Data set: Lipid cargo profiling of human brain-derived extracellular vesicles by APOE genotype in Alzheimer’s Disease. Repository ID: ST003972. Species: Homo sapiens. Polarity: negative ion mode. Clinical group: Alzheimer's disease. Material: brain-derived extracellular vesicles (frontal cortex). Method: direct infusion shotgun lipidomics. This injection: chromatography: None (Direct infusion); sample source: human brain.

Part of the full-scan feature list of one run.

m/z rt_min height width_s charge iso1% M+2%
823.566 1.03 8.3e4 6 - - -
725.940 1.03 8.0e4 4 - - -
789.356 1.03 7.8e4 2 - - -
558.314 1.03 7.4e4 5 - - -
949.567 1.03 7.3e4 7 - - -
835.648 1.04 8.8e4 5 - - -
647.467 1.04 8.5e4 3 - - -
787.737 1.04 6.1e4 4 - - -
829.580 1.05 7.6e4 3 - - -
878.632 1.06 8.7e4 15 - - -
843.520 1.08 8.9e4 3 - - -
866.520 1.08 8.3e4 11 - - -
870.554 1.08 7.2e4 4 - - -
803.582 1.08 6.8e4 3 - - -
787.738 1.10 7.6e4 4 - - -
639.513 1.11 8.7e4 29 - - -
942.928 1.11 8.4e4 3 - - -
799.566 1.11 8.1e4 7 - - -
900.527 1.11 7.8e4 7 - - -
565.440 1.11 7.7e4 8 - - -
780.518 1.11 7.6e4 9 - - -
810.946 1.11 7.3e4 12 - - -
613.497 1.11 6.4e4 4 - - -
763.512 1.12 5.8e4 6 - - -
837.625 1.12 8.9e4 6 - - -
826.489 1.12 8.1e4 10 - - -
696.374 1.12 8.0e4 12 - - -
630.552 1.13 8.3e4 5 - - -
832.609 1.14 8.9e4 6 - - -
827.522 1.14 8.6e4 15 - - -
965.561 1.14 8.3e4 5 - - -
661.548 1.14 8.2e4 12 - - -
682.574 1.14 7.9e4 6 - - -
576.955 1.14 7.6e4 11 - - -
779.521 1.15 8.4e4 4 - - -
870.660 1.15 8.2e4 7 - - -
699.480 1.16 8.0e4 7 - - -
755.580 1.17 7.3e4 8 - - -
740.538 1.17 6.9e4 4 - - -
803.582 1.19 8.0e4 4 - - -
796.516 1.19 7.5e4 5 - - -
657.487 1.20 7.7e4 5 - - -
805.504 1.21 8.3e4 8 - - -
594.342 1.21 8.2e4 4 - - -
824.663 1.21 6.6e4 4 - - -
843.520 1.21 6.5e4 3 - - -
851.528 1.22 8.6e4 9 - - -
592.363 1.22 8.5e4 4 - - -
608.321 1.22 8.5e4 5 - - -
845.611 1.22 7.8e4 7 - - -
789.356 1.22 7.4e4 4 - - -
856.645 1.22 6.9e4 6 - - -
910.940 1.24 8.7e4 18 - - -
868.952 1.24 7.5e4 5 - - -
867.523 1.25 8.2e4 8 - - -
756.556 1.26 7.8e4 3 - - -
823.566 1.26 7.7e4 6 - - -
591.404 1.26 7.4e4 5 - - -
827.563 1.27 7.3e4 5 - - -
779.521 1.29 8.8e4 6 - - -
878.631 1.30 8.8e4 6 - - -
870.661 1.30 8.5e4 15 - - -
851.660 1.30 7.8e4 4 - - -
902.547 1.30 7.0e4 8 - - -
845.631 1.32 8.6e4 11 - - -
650.368 1.32 8.2e4 4 - - -
661.548 1.32 8.1e4 6 - - -
780.518 1.32 8.1e4 5 - - -
683.539 1.32 7.8e4 9 - - -
837.624 1.33 8.9e4 15 - - -
869.556 1.33 8.7e4 21 - - -
803.582 1.34 7.0e4 5 - - -
872.568 1.35 7.8e4 4 - - -
988.846 1.35 7.0e4 4 - - -
578.275 1.35 6.6e4 4 - - -
877.510 1.36 8.7e4 4 - - -
841.537 1.37 7.5e4 4 - - -
871.535 1.37 7.4e4 5 - - -
776.944 1.38 8.4e4 4 - - -
699.480 1.38 8.1e4 9 2 119 -
652.480 1.40 8.1e4 5 - - -
842.551 1.40 7.0e4 5 - - -
762.507 1.41 8.7e4 4 - - -
630.552 1.41 7.6e4 7 - - -
638.368 1.41 7.3e4 4 - - -
868.535 1.42 8.8e4 3 - - -
570.466 1.42 8.7e4 6 - - -
608.321 1.42 8.2e4 9 - - -
782.569 1.42 8.2e4 12 - - -
592.363 1.42 7.7e4 6 - - -
849.513 1.43 8.7e4 6 - - -
902.548 1.43 8.0e4 3 - - -
725.940 1.43 7.3e4 4 - - -
836.945 1.43 6.5e4 3 - - -
562.315 1.44 8.8e4 28 - - -
872.640 1.44 8.4e4 9 - - -
871.572 1.44 7.6e4 7 - - -
835.570 1.44 6.9e4 7 - - -
826.560 1.45 8.4e4 7 - - -
811.570 1.45 7.6e4 3 - - -
591.404 1.45 7.5e4 11 - - -
801.566 1.46 8.8e4 7 - - -
799.551 1.46 8.3e4 4 - - -
823.566 1.46 7.8e4 9 - - -
664.348 1.46 7.7e4 10 - - -
871.535 1.46 7.7e4 5 - - -
729.528 1.46 7.3e4 7 - - -
584.518 1.46 5.8e4 4 - - -
819.538 1.47 8.7e4 36 - - -
594.342 1.47 8.6e4 13 - - -
724.529 1.48 8.2e4 21 - - -
828.540 1.48 8.0e4 19 - - -
794.951 1.51 7.8e4 14 - - -
682.509 1.51 6.6e4 8 - - -
722.510 1.53 8.9e4 7 - - -
668.379 1.53 8.8e4 5 - - -
647.466 1.53 8.6e4 24 - - -
930.673 1.53 8.1e4 3 - - -
669.579 1.53 7.4e4 4 - - -
594.380 1.53 7.2e4 6 - - -
949.567 1.53 6.9e4 4 - - -
724.502 1.53 5.8e4 7 - - -
779.520 1.53 8.7e4 5 - - -
850.667 1.53 8.6e4 3 - - -
910.940 1.53 8.4e4 13 - - -
827.563 1.53 7.8e4 15 - - -
601.461 1.53 6.7e4 5 - - -
648.353 1.53 5.3e4 6 - - -
801.513 1.54 8.8e4 17 - - -
841.504 1.54 8.5e4 7 - - -
808.528 1.54 7.1e4 6 - - -
842.552 1.54 6.0e4 4 - - -
558.315 1.55 8.0e4 4 - - -
950.534 1.55 6.6e4 4 - - -
674.368 1.56 4.6e4 3 - - -
781.573 1.57 7.9e4 4 - - -
936.843 1.58 7.5e4 2 - - -
594.342 1.60 8.8e4 3 - - -
630.551 1.61 8.7e4 13 - - -
765.526 1.61 8.4e4 12 - - -
856.500 1.61 8.0e4 3 - - -
812.509 1.61 7.9e4 10 - - -
793.558 1.61 7.4e4 5 - - -
902.547 1.62 7.0e4 4 - - -
683.540 1.62 6.5e4 4 - - -
557.321 1.64 6.0e4 3 - - -
869.556 1.65 8.2e4 10 - - -
789.357 1.65 6.9e4 5 - - -
870.553 1.66 7.8e4 14 - - -
723.480 1.67 8.8e4 10 2 138 -
573.332 1.67 7.5e4 6 - - -
570.466 1.67 6.8e4 5 - - -
682.575 1.68 7.7e4 8 - - -
841.504 1.69 8.7e4 9 - - -
940.831 1.69 6.3e4 4 - - -
769.573 1.70 8.6e4 8 - - -
671.596 1.70 7.5e4 11 - - -
709.442 1.70 7.4e4 3 - - -
799.567 1.71 8.7e4 6 - - -
879.671 1.71 7.9e4 4 - - -
796.518 1.71 7.6e4 4 - - -
753.564 1.72 7.7e4 3 - - -
779.521 1.73 8.9e4 4 - - -
850.666 1.73 8.9e4 7 - - -
845.612 1.73 8.8e4 8 - - -
801.512 1.73 8.6e4 6 - - -
736.989 1.73 8.5e4 5 - - -
832.608 1.73 8.5e4 5 - - -
730.548 1.73 8.0e4 16 - - -
902.546 1.73 7.7e4 4 - - -
668.379 1.73 7.4e4 12 - - -
657.487 1.74 8.4e4 15 - - -
722.511 1.74 7.9e4 4 - - -
823.566 1.75 8.0e4 8 - - -
609.950 1.75 6.7e4 4 - - -
729.528 1.76 7.5e4 3 - - -
856.499 1.76 7.3e4 7 - - -
914.505 1.76 6.6e4 3 - - -
845.632 1.80 7.1e4 7 - - -
842.520 1.80 7.0e4 3 - - -
902.547 1.80 6.8e4 3 - - -
594.342 1.81 8.6e4 8 - - -
811.570 1.81 7.7e4 6 - - -
587.319 1.81 6.1e4 4 - - -
785.518 1.81 8.9e4 9 - - -
793.559 1.81 8.6e4 3 - - -
799.567 1.81 7.8e4 4 - - -
891.606 1.81 7.6e4 3 - - -
698.623 1.81 7.4e4 5 - - -
591.404 1.82 7.6e4 11 - - -
720.861 1.82 6.8e4 6 - - -
874.583 1.82 6.8e4 3 - - -
669.580 1.83 8.4e4 14 - - -
801.512 1.84 8.4e4 5 - - -
799.551 1.85 8.5e4 6 - - -
794.951 1.85 8.2e4 4 - - -
770.954 1.86 8.0e4 9 - - -
729.528 1.86 7.7e4 4 - - -
887.660 1.87 7.2e4 3 - - -
832.610 1.87 6.8e4 4 - - -
672.589 1.88 7.3e4 5 - - -
609.951 1.88 6.5e4 6 - - -
755.560 1.88 8.2e4 2 - - -
823.534 1.88 7.5e4 4 - - -
812.509 1.89 8.7e4 5 - - -
843.520 1.89 8.7e4 6 - - -
601.461 1.89 8.5e4 9 - - -
740.012 1.89 6.4e4 7 - - -
828.540 1.91 7.7e4 4 - - -
944.807 1.92 8.9e4 4 - - -
830.593 1.92 7.4e4 10 - - -
842.551 1.94 8.8e4 5 - - -
657.505 1.94 7.9e4 3 - - -
856.645 1.94 7.2e4 4 - - -
902.547 1.95 8.7e4 18 - - -
850.667 1.95 8.5e4 4 - - -
696.374 1.95 7.7e4 8 - - -
608.321 1.96 8.2e4 7 - - -
832.609 1.96 7.9e4 6 - - -
851.660 1.97 8.9e4 8 - - -
845.612 1.98 8.3e4 6 - - -
792.938 1.98 7.9e4 9 - - -
940.832 1.99 7.1e4 8 - - -
770.954 2.00 8.8e4 8 - - -
559.954 2.00 8.4e4 5 - - -
719.488 2.00 7.4e4 6 - - -
827.563 2.01 8.9e4 8 - - -
811.569 2.01 8.0e4 4 - - -
720.861 2.01 7.6e4 8 - - -
726.947 2.01 6.3e4 3 - - -
729.528 2.01 8.4e4 13 - - -
591.404 2.04 8.3e4 9 - - -
779.521 2.05 8.8e4 7 - - -
769.573 2.05 8.2e4 5 - - -
692.944 2.05 7.2e4 8 - - -
727.493 2.08 7.4e4 3 - - -
845.631 2.08 6.8e4 7 - - -
856.609 2.09 8.8e4 4 - - -
727.475 2.09 8.2e4 9 - - -
872.640 2.09 7.4e4 9 - - -
918.543 2.09 7.0e4 7 - - -
799.567 2.10 8.7e4 10 - - -
601.461 2.10 6.8e4 8 - - -
781.538 2.11 8.8e4 4 - - -
715.493 2.15 6.8e4 4 - - -
829.580 2.16 6.8e4 4 - - -
609.950 2.16 6.0e4 3 - - -
853.848 2.16 5.3e4 4 - - -
671.595 2.17 7.6e4 4 - - -
821.858 2.18 7.7e4 4 - - -
696.374 2.19 8.0e4 25 - - -
736.989 2.20 7.3e4 9 - - -
841.504 2.22 8.6e4 15 - - -
930.536 2.22 7.9e4 8 - - -
832.609 2.22 6.8e4 9 - - -
770.506 2.22 8.8e4 15 - - -
912.569 2.22 8.8e4 7 - - -
770.954 2.22 8.6e4 13 - - -
870.554 2.22 8.0e4 13 - - -
835.569 2.22 7.3e4 5 - - -
591.404 2.22 7.1e4 6 - - -
742.333 2.22 6.8e4 6 - - -
789.356 2.23 8.8e4 16 - - -
608.321 2.23 8.1e4 26 - - -
570.466 2.23 7.9e4 9 - - -
837.624 2.23 7.5e4 4 - - -
914.542 2.23 6.2e4 5 - - -
587.319 2.24 8.4e4 10 - - -
722.512 2.24 8.4e4 16 - - -
740.012 2.24 8.1e4 5 - - -
803.582 2.24 7.6e4 10 - - -
796.518 2.26 8.4e4 4 - - -
692.944 2.27 8.4e4 12 - - -
592.950 2.27 7.7e4 9 - - -
762.508 2.28 7.9e4 6 - - -
818.629 2.29 8.8e4 14 - - -
785.517 2.29 8.8e4 13 - - -
592.363 2.29 8.2e4 13 - - -
559.954 2.29 7.9e4 10 - - -
896.494 2.29 7.6e4 9 - - -
986.937 2.29 7.5e4 5 - - -
861.597 2.29 7.3e4 6 - - -
988.846 2.29 8.6e4 13 - - -
609.950 2.29 8.5e4 12 - - -
799.551 2.29 8.1e4 12 - - -
594.342 2.33 8.2e4 8 - - -
853.848 2.33 7.5e4 4 - - -
774.966 2.33 7.3e4 4 - - -
639.513 2.34 7.3e4 8 - - -
578.276 2.34 6.6e4 7 - - -
804.516 2.35 7.8e4 6 - - -
659.948 2.35 8.4e4 5 - - -
936.843 2.36 7.7e4 15 - - -
823.534 2.36 7.3e4 5 - - -
697.482 2.36 6.3e4 5 - - -
944.808 2.36 6.2e4 2 - - -
669.580 2.36 6.2e4 4 - - -
812.509 2.37 7.8e4 6 - - -
799.567 2.37 7.0e4 6 - - -
762.507 2.39 7.6e4 3 - - -
841.537 2.39 7.0e4 6 - - -
736.989 2.41 8.4e4 6 - - -
876.590 2.42 8.9e4 9 - - -
845.612 2.42 8.0e4 14 - - -
844.949 2.43 8.0e4 5 - - -
678.363 2.43 7.4e4 8 - - -
781.574 2.43 7.3e4 4 - - -
974.790 2.45 8.5e4 17 - - -
868.535 2.45 8.0e4 2 - - -
677.493 2.45 6.9e4 4 - - -
879.672 2.45 6.7e4 8 - - -
787.736 2.46 6.3e4 4 - - -
856.645 2.47 5.9e4 5 - - -
940.832 2.48 8.5e4 4 - - -
740.013 2.48 8.4e4 2 - - -
869.555 2.48 7.8e4 10 - - -
715.493 2.48 7.5e4 4 - - -
594.380 2.49 7.6e4 5 - - -
851.659 2.49 6.6e4 8 - - -
781.538 2.49 8.5e4 8 - - -
729.528 2.49 7.0e4 5 - - -
842.551 2.49 6.1e4 2 - - -
724.529 2.52 8.7e4 19 - - -
782.569 2.55 7.9e4 19 - - -
856.500 2.55 6.5e4 6 - - -
845.632 2.55 6.4e4 5 - - -
594.342 2.56 7.9e4 29 - - -
799.566 2.56 7.9e4 4 - - -
756.556 2.56 8.6e4 8 - - -
832.608 2.56 7.2e4 5 - - -
930.672 2.57 7.6e4 13 - - -
787.736 2.57 6.0e4 3 - - -
660.524 2.58 8.7e4 31 - - -
682.508 2.58 8.4e4 7 - - -
904.950 2.59 8.5e4 19 - - -
742.334 2.60 8.0e4 29 - - -
799.551 2.60 7.8e4 6 - - -
918.544 2.60 6.6e4 7 - - -
868.536 2.61 6.3e4 8 - - -
787.856 2.63 6.9e4 4 - - -
731.488 2.64 7.7e4 9 - - -
827.564 2.65 8.1e4 9 - - -
910.940 2.65 7.0e4 4 - - -
833.631 2.66 8.3e4 7 - - -
872.567 2.66 8.1e4 6 - - -
856.645 2.66 7.2e4 4 - - -
761.554 2.66 7.1e4 3 - - -
779.521 2.66 7.1e4 7 - - -
686.859 2.66 6.8e4 6 - - -
845.632 2.66 6.7e4 5 - - -
861.598 2.67 8.8e4 4 - - -
819.616 2.67 6.9e4 4 - - -
650.368 2.67 6.8e4 4 - - -
755.580 2.67 6.6e4 5 - - -
842.550 2.67 6.5e4 5 - - -
965.562 2.67 6.3e4 4 - - -
822.635 2.68 8.6e4 5 - - -
958.924 2.68 6.4e4 5 - - -
837.625 2.68 6.0e4 4 - - -
877.656 2.69 8.2e4 6 - - -
647.466 2.70 8.6e4 5 - - -
826.561 2.70 8.8e4 7 - - -
830.593 2.70 8.0e4 6 - - -
851.659 2.70 6.5e4 3 - - -
804.517 2.71 8.9e4 6 - - -
698.587 2.71 8.4e4 8 - - -
828.540 2.71 6.8e4 6 - - -
866.521 2.76 7.7e4 27 - - -
914.541 2.76 7.0e4 3 - - -
821.858 2.76 6.9e4 7 - - -
872.640 2.76 6.8e4 9 - - -
591.404 2.76 6.5e4 3 - - -
801.566 2.76 8.3e4 5 - - -
647.467 2.76 6.8e4 8 - - -
634.337 2.77 8.8e4 5 - - -
841.504 2.77 6.8e4 4 - - -
700.989 2.77 6.3e4 4 - - -
565.440 2.77 6.0e4 4 - - -
755.561 2.77 6.0e4 6 - - -
782.569 2.78 8.0e4 13 - - -
727.475 2.78 7.7e4 4 - - -
916.521 2.78 7.5e4 6 - - -
870.555 2.78 7.3e4 6 - - -
804.956 2.78 7.3e4 9 - - -
668.379 2.78 6.4e4 6 - - -
736.488 2.79 7.3e4 7 - - -
778.539 2.80 8.7e4 31 - - -
639.513 2.80 7.9e4 3 - - -
752.850 2.80 7.2e4 6 - - -
573.331 2.80 5.4e4 6 - - -
876.652 2.81 8.7e4 3 - - -
698.587 2.81 7.3e4 4 - - -
650.368 2.83 6.8e4 5 - - -
787.856 2.85 8.2e4 12 - - -
634.337 2.85 7.6e4 2 - - -
904.950 2.87 8.2e4 3 - - -
594.380 2.88 8.5e4 12 - - -
744.955 2.88 6.8e4 7 - - -
764.538 2.90 8.7e4 2 - - -
565.440 2.90 7.8e4 8 - - -
